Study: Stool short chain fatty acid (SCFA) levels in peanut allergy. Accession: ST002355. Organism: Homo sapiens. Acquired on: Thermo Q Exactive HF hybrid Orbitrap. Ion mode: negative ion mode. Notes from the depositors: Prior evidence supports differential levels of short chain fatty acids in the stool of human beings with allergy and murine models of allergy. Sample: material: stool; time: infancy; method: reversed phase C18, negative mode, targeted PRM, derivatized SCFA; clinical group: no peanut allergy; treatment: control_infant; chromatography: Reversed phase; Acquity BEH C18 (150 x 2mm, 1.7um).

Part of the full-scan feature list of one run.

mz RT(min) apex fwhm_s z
201.9059 8.97 1.6e4 71 -
302.0919 8.97 1.2e4 3 -
201.1130 8.97 7.9e3 14 -
188.9328 8.97 7.2e3 23 -
322.9778 8.98 8.3e3 24 -
318.8755 8.98 7.7e3 3 -
254.8925 8.98 5.5e3 3 -
341.1261 8.98 9.1e3 2 -
207.8779 8.99 7.1e3 9 -
433.0126 8.99 6.1e3 14 -
457.1125 8.99 5.4e3 2 -
312.1728 8.99 5.1e3 2 -
421.0133 8.99 5.1e3 3 -
361.8730 8.99 1.3e4 61 -
251.0515 8.99 7.3e3 26 -
173.0814 8.99 6.8e3 12 -
332.9226 8.99 5.7e3 4 -
286.9766 8.99 5.5e3 7 -
235.8620 9.00 1.7e4 11 -
260.9970 9.00 6.5e3 4 -
225.9159 9.00 5.9e3 2 -
323.9099 9.00 5.4e3 2 -
329.0437 9.00 5.3e3 4 -
207.0249 9.00 5.1e3 3 -
362.9417 9.00 8.0e3 36 -
200.9193 9.00 7.3e3 6 -
256.9858 9.00 7.1e3 10 -
185.0743 9.00 6.8e3 7 -
218.8537 9.00 5.7e3 3 -
190.9933 9.01 2.0e4 4 -
292.0113 9.01 7.3e3 5 -
235.9953 9.01 7.0e3 6 -
295.0215 9.01 6.8e3 6 -
364.8785 9.01 6.5e3 4 -
229.9012 9.01 5.5e3 4 -
227.9669 9.01 8.5e3 23 -
327.9924 9.01 6.4e3 3 -
155.9308 9.01 6.1e3 2 -
314.8744 9.01 5.7e3 1 -
307.8911 9.02 8.3e3 12 -
